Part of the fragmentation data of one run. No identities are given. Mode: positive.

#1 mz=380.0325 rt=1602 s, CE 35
	311.900;1.00

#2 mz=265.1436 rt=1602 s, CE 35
	100.056;0.04
	107.062;0.02
	133.111;0.03
	151.101;0.07
	166.111;0.04
	193.034;0.03
	195.188;0.04
	202.135;0.19
	205.081;0.09
	209.093;0.06
	219.126;0.05
	223.137;0.03
	229.254;0.12
	237.782;0.27
	247.199;1.00
	248.952;0.04
	256.288;0.08
	257.002;0.03

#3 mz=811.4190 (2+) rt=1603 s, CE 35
	308.245;0.04
	666.241;0.07
	666.984;0.03
	680.406;0.57
	722.785;0.09
	723.596;0.03
	728.031;0.04
	736.930;1.00
	737.909;0.06
	788.508;0.16
	793.575;0.09
	802.142;0.04
	995.463;0.05
	1066.488;0.06
	1164.399;0.05
	1165.510;0.16
	1166.484;0.05
	1222.598;0.06

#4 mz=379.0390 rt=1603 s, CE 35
	310.001;0.31
	310.943;1.00

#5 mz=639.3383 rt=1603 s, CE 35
	193.124;0.07
	211.225;0.14
	267.048;0.08
	285.327;0.07
	367.397;0.06
	411.390;0.08
	441.334;0.06
	459.308;0.36
	477.311;0.46
	495.251;0.15
	543.132;0.06
	561.262;0.06
	567.200;0.08
	573.218;0.08
	579.518;0.06
	585.284;0.11
	603.187;0.44
	621.351;1.00

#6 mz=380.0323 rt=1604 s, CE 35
	311.935;1.00

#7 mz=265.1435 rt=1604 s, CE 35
	149.196;0.04
	166.078;0.03
	167.201;0.03
	174.157;0.03
	190.924;0.04
	196.932;0.04
	202.055;0.13
	205.211;0.08
	206.208;0.03
	209.163;0.11
	210.171;0.04
	216.904;0.03
	219.077;0.07
	221.044;0.03
	223.117;0.03
	229.115;0.05
	238.062;0.36
	247.140;1.00

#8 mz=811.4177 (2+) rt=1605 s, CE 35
	666.300;0.13
	667.096;0.05
	679.801;0.07
	680.478;0.47
	722.974;0.18
	728.080;0.06
	736.795;1.00
	737.445;0.25
	788.313;0.15
	789.145;0.09
	793.574;0.11
	802.117;0.05
	995.491;0.04
	1066.459;0.08
	1164.632;0.09
	1165.585;0.15
	1166.571;0.05
	1222.475;0.06

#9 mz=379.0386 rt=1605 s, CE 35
	310.126;0.39
	311.024;1.00

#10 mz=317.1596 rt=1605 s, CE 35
	109.050;0.35
	127.106;0.35
	155.028;0.32
	168.946;0.08
	197.023;0.22
	210.938;0.11
	214.061;0.02
	215.171;0.63
	229.138;0.54
	255.118;0.02
	257.083;0.03
	271.198;0.03
	299.166;1.00

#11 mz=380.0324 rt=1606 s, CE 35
	311.948;1.00

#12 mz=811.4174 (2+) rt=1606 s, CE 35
	666.198;0.14
	666.864;0.08
	679.836;0.11
	680.494;0.55
	722.782;0.14
	723.479;0.05
	728.205;0.08
	736.771;1.00
	737.513;0.36
	788.308;0.15
	788.998;0.09
	793.664;0.11
	802.040;0.06
	1066.470;0.07
	1164.536;0.10
	1165.498;0.19
	1166.496;0.07
	1222.531;0.10

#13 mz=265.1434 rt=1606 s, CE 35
	100.087;0.21
	163.046;0.06
	166.109;0.10
	173.226;0.06
	178.187;0.06
	195.219;0.06
	202.024;0.52
	205.197;0.10
	209.154;0.19
	210.185;0.05
	213.091;0.07
	218.995;0.10
	223.248;0.06
	229.111;0.07
	237.971;0.60
	244.857;0.05
	247.069;1.00
	248.187;0.08

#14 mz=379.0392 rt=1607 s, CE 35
	309.965;0.31
	310.934;1.00

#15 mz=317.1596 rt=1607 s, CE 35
	97.087;0.03
	109.113;0.28
	127.121;0.33
	145.136;0.02
	155.018;0.26
	169.063;0.08
	196.974;0.18
	211.122;0.14
	215.078;0.64
	229.156;0.63
	271.119;0.04
	281.164;0.05
	289.178;0.02
	299.120;1.00

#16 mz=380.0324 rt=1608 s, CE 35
	311.926;1.00

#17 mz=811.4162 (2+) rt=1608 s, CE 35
	666.207;0.11
	666.969;0.03
	680.216;0.33
	680.865;0.15
	722.791;0.07
	723.461;0.04
	727.875;0.04
	736.880;1.00
	737.869;0.06
	788.517;0.18
	793.667;0.07
	1065.533;0.04
	1066.477;0.06
	1164.626;0.07
	1165.533;0.16
	1166.546;0.04
	1221.543;0.04
	1222.558;0.07

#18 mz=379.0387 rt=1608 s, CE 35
	309.935;0.28
	310.953;1.00

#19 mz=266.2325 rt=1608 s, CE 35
	138.104;0.02
	166.110;0.15
	167.088;0.09
	174.045;0.07
	194.931;0.02
	202.050;0.65
	207.053;0.02
	221.936;0.05
	223.097;0.05
	225.101;0.08
	238.013;1.00
	238.933;0.02
	249.028;0.44
	258.022;0.04

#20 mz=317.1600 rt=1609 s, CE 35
	127.061;0.33
	155.014;0.24
	169.043;0.10
	186.128;0.02
	197.119;0.15
	210.987;0.13
	215.131;0.39
	229.137;0.55
	230.962;0.03
	271.090;0.02
	281.158;0.04
	299.143;1.00
	302.187;0.03
	307.752;0.02

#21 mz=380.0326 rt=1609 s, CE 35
	311.962;1.00

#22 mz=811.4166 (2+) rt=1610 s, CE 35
	666.405;0.12
	679.981;0.17
	680.589;0.31
	681.435;0.03
	722.949;0.11
	728.488;0.03
	736.916;1.00
	737.943;0.04
	788.284;0.12
	788.960;0.06
	793.668;0.08
	1065.340;0.03
	1066.455;0.05
	1164.554;0.07
	1165.564;0.16
	1166.521;0.06
	1221.756;0.03
	1222.618;0.06

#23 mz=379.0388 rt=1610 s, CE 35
	310.037;0.38
	310.965;1.00

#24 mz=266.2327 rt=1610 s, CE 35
	138.005;0.04
	166.003;0.14
	167.100;0.06
	174.043;0.09
	195.042;0.03
	197.039;0.03
	202.037;0.67
	203.107;0.05
	224.823;0.07
	237.946;1.00
	239.081;0.05
	247.079;0.02
	248.269;0.15
	249.113;0.39

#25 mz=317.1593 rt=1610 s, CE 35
	127.070;0.25
	155.110;0.13
	168.993;0.11
	173.122;0.03
	196.915;0.13
	211.029;0.18
	212.806;0.04
	215.096;0.50
	229.121;0.46
	233.013;0.03
	248.203;0.04
	255.106;0.03
	271.241;0.07
	281.269;0.04
	289.110;0.03
	299.078;1.00

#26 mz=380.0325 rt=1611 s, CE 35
	311.926;1.00

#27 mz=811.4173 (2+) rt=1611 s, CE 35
	666.096;0.10
	666.921;0.04
	680.224;0.41
	680.986;0.14
	723.029;0.14
	728.127;0.05
	736.933;1.00
	737.967;0.05
	788.304;0.10
	788.967;0.10
	793.722;0.07
	994.554;0.04
	1065.556;0.05
	1066.522;0.05
	1164.542;0.08
	1165.500;0.15
	1166.478;0.04
	1222.617;0.07

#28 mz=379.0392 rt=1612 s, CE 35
	310.006;0.31
	310.970;1.00

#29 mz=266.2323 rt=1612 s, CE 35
	123.135;0.03
	166.054;0.14
	167.192;0.04
	174.029;0.09
	194.931;0.02
	201.951;0.66
	203.126;0.04
	223.128;0.03
	224.958;0.08
	237.945;1.00
	239.056;0.03
	249.098;0.29
	251.116;0.03
	258.284;0.03

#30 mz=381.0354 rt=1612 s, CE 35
	311.978;0.29
	312.970;1.00

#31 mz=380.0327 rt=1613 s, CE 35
	311.910;1.00

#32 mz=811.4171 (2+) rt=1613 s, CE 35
	666.617;0.16
	680.231;0.53
	680.991;0.15
	722.857;0.12
	723.508;0.04
	728.555;0.04
	736.744;1.00
	737.495;0.39
	788.476;0.25
	793.607;0.12
	794.546;0.04
	1065.489;0.05
	1066.480;0.09
	1164.512;0.07
	1165.502;0.23
	1166.602;0.08
	1221.788;0.05
	1222.597;0.08

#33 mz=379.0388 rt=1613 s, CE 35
	309.977;0.31
	311.011;1.00

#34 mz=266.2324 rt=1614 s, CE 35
	166.057;0.07
	167.177;0.05
	174.103;0.08
	195.206;0.02
	201.974;0.51
	222.126;0.07
	222.881;0.04
	230.056;0.03
	237.960;1.00
	249.175;0.13
	258.172;0.02

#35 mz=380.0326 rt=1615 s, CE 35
	312.002;1.00

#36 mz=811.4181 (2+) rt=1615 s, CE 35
	665.874;0.05
	666.525;0.13
	680.364;0.69
	681.347;0.06
	722.763;0.16
	728.419;0.06
	736.790;1.00
	737.450;0.39
	788.509;0.24
	793.688;0.12
	995.441;0.04
	1065.430;0.05
	1066.469;0.09
	1164.428;0.09
	1165.509;0.19
	1166.559;0.06
	1221.500;0.04
	1222.532;0.12

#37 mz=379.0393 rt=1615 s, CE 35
	310.059;0.39
	310.964;1.00

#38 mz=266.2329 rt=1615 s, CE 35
	166.130;0.10
	167.098;0.14
	174.053;0.12
	174.940;0.03
	202.095;0.67
	203.241;0.03
	223.276;0.04
	235.291;0.02
	238.049;1.00
	239.118;0.05
	248.168;0.09
	249.085;0.40
	251.039;0.02
	256.818;0.04
	257.911;0.05

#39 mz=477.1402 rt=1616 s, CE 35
	315.116;1.00

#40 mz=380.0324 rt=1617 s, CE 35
	311.949;1.00

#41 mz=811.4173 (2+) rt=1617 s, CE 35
	666.163;0.10
	680.267;0.50
	680.946;0.14
	722.695;0.12
	727.937;0.05
	728.644;0.05
	736.775;1.00
	737.416;0.24
	738.039;0.07
	788.288;0.15
	789.044;0.07
	793.633;0.08
	995.442;0.05
	1066.509;0.07
	1164.383;0.06
	1165.463;0.15
	1166.606;0.06
	1222.496;0.07

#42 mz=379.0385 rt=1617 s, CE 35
	309.987;0.32
	310.971;1.00

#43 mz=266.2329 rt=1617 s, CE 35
	138.177;0.03
	166.089;0.11
	167.172;0.07
	174.048;0.07
	174.939;0.02
	194.970;0.03
	202.076;0.54
	209.039;0.04
	221.116;0.02
	222.016;0.06
	222.951;0.02
	225.160;0.05
	230.036;0.04
	237.958;1.00
	248.146;0.06
	249.182;0.65
	251.132;0.03

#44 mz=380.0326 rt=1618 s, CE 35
	311.955;1.00

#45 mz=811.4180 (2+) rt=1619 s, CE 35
	666.170;0.11
	666.892;0.05
	680.233;0.55
	680.977;0.15
	722.770;0.10
	723.493;0.05
	728.173;0.07
	736.757;1.00
	737.438;0.32
	788.309;0.16
	788.936;0.06
	793.634;0.10
	802.196;0.05
	1065.433;0.05
	1066.461;0.08
	1164.454;0.10
	1165.474;0.19
	1222.541;0.08

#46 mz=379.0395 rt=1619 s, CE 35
	310.015;0.38
	310.967;1.00

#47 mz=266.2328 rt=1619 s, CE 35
	137.970;0.03
	166.033;0.08
	167.110;0.03
	173.965;0.05
	194.863;0.03
	201.942;0.48
	203.123;0.03
	209.232;0.03
	220.948;0.02
	222.151;0.08
	225.072;0.03
	229.938;0.02
	238.020;1.00
	239.041;0.02
	248.303;0.06
	249.151;0.30
	257.246;0.06
	258.313;0.03

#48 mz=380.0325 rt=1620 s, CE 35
	311.987;1.00

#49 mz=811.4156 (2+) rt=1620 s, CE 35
	666.339;0.14
	679.978;0.17
	680.639;0.44
	722.821;0.15
	723.599;0.04
	728.379;0.04
	736.786;1.00
	737.472;0.32
	788.519;0.24
	793.327;0.04
	794.027;0.10
	1065.521;0.04
	1066.485;0.06
	1164.512;0.08
	1165.504;0.19
	1166.546;0.04
	1221.779;0.04
	1222.577;0.07

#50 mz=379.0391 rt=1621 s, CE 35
	309.974;0.31
	310.957;1.00

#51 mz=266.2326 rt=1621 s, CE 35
	166.063;0.09
	167.090;0.08
	173.976;0.08
	202.050;0.47
	202.997;0.03
	209.156;0.04
	222.100;0.07
	223.011;0.03
	234.991;0.03
	237.985;1.00
	244.800;0.02
	249.220;0.34

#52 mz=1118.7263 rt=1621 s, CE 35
	472.060;0.55
	682.129;0.31
	742.844;0.17
	833.256;0.17
	914.447;0.10
	937.875;0.28
	956.610;1.00
	1033.275;0.18
	1058.542;0.63
	1086.540;0.24

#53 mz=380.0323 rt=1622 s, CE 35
	311.961;1.00

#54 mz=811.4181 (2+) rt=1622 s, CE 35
	666.214;0.14
	680.225;0.47
	680.979;0.19
	722.393;0.04
	723.066;0.11
	728.032;0.08
	736.765;1.00
	737.475;0.35
	788.551;0.21
	793.301;0.04
	793.910;0.09
	995.564;0.04
	1065.415;0.04
	1066.431;0.09
	1164.479;0.10
	1165.531;0.17
	1166.445;0.07
	1222.620;0.09

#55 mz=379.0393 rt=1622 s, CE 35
	310.013;0.31
	310.978;1.00

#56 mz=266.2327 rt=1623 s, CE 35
	138.071;0.02
	166.062;0.13
	167.103;0.03
	173.987;0.04
	194.986;0.02
	197.161;0.03
	202.058;0.51
	203.247;0.03
	209.209;0.03
	221.168;0.03
	222.163;0.05
	223.086;0.06
	238.042;1.00
	249.201;0.56
	251.132;0.02

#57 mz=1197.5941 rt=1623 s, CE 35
	408.363;0.47
	795.221;0.14
	1012.071;1.00
	1035.280;0.34
	1061.700;0.17
	1096.259;0.45
	1105.626;0.43
	1121.008;0.78
	1161.478;0.42

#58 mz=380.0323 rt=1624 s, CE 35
	311.953;1.00

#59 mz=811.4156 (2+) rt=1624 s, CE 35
	666.145;0.13
	666.960;0.04
	680.179;0.44
	680.908;0.17
	722.776;0.15
	723.559;0.05
	728.059;0.06
	736.765;1.00
	737.414;0.34
	788.491;0.26
	793.276;0.05
	794.084;0.09
	1065.365;0.04
	1066.442;0.06
	1164.521;0.09
	1165.590;0.17
	1166.590;0.04
	1222.528;0.08

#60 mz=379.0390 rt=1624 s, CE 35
	309.985;0.31
	311.023;1.00

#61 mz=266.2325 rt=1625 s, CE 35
	138.097;0.02
	166.065;0.12
	167.153;0.07
	174.050;0.08
	175.014;0.03
	201.958;0.50
	203.049;0.02
	209.187;0.07
	222.269;0.08
	223.047;0.04
	237.962;1.00
	239.160;0.02
	248.002;0.05
	248.996;0.19

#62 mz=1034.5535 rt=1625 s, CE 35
	416.380;0.07
	578.427;0.05
	872.517;0.02
	902.459;0.06
	1016.457;1.00
	1017.510;0.02

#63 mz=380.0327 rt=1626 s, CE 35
	311.921;1.00

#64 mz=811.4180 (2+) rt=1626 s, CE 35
	666.139;0.12
	667.006;0.05
	680.286;0.52
	681.076;0.11
	722.789;0.12
	723.504;0.07
	736.756;1.00
	737.475;0.30
	788.518;0.27
	793.170;0.06
	793.825;0.06
	995.435;0.04
	1065.433;0.05
	1066.468;0.09
	1164.616;0.11
	1165.552;0.18
	1166.583;0.06
	1222.560;0.07

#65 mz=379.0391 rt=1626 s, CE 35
	309.955;0.32
	310.982;1.00

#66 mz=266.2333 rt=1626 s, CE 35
	166.105;0.13
	167.118;0.07
	202.068;0.50
	203.135;0.05
	209.193;0.04
	222.184;0.05
	223.131;0.04
	238.075;1.00
	238.984;0.04
	249.108;0.10
	251.193;0.04

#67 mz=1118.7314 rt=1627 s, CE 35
	490.404;0.12
	597.036;0.38
	794.446;0.38
	956.636;1.00
	1082.197;0.15
	1086.395;0.14
	1088.853;0.38

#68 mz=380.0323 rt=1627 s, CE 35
	311.909;1.00

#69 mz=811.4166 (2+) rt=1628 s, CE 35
	666.198;0.13
	680.362;0.55
	681.412;0.05
	722.954;0.15
	728.170;0.03
	728.943;0.04
	736.909;1.00
	737.895;0.07
	788.297;0.14
	789.044;0.07
	793.391;0.08
	794.362;0.03
	1066.541;0.05
	1164.478;0.08
	1165.531;0.18
	1166.531;0.06
	1222.442;0.06
	1223.515;0.03

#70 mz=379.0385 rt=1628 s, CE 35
	309.969;0.34
	310.966;1.00

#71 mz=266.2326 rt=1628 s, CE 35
	138.137;0.03
	166.115;0.09
	167.167;0.05
	174.100;0.06
	195.021;0.07
	202.010;0.49
	203.093;0.04
	209.088;0.09
	221.110;0.02
	222.095;0.07
	223.043;0.05
	237.975;1.00
	249.221;0.07
	258.240;0.04

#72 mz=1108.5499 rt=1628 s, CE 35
	412.371;0.04
	430.325;0.17
	490.380;0.19
	574.438;0.07
	592.367;0.13
	652.304;0.15
	754.500;0.05
	796.339;0.07
	814.411;0.09
	898.552;0.04
	916.517;0.18
	946.341;0.09
	958.439;0.09
	976.388;1.00
	1030.587;0.08
	1048.430;0.42
	1049.523;0.04
	1090.540;0.17

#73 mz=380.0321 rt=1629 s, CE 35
	311.969;1.00

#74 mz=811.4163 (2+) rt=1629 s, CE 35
	666.632;0.13
	680.223;0.39
	680.904;0.18
	723.048;0.17
	728.127;0.08
	736.780;1.00
	737.464;0.37
	788.306;0.14
	789.023;0.09
	793.576;0.11
	995.406;0.04
	1065.504;0.05
	1066.476;0.07
	1164.479;0.07
	1165.489;0.18
	1166.641;0.06
	1221.516;0.04
	1222.549;0.07

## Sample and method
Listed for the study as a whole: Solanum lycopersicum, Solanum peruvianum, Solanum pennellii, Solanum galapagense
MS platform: LTQ-FT (Thermo Fisher Scientific)
This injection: organism: Solanum pennellii; tissue: fruit; cultivar: LA0716
Project: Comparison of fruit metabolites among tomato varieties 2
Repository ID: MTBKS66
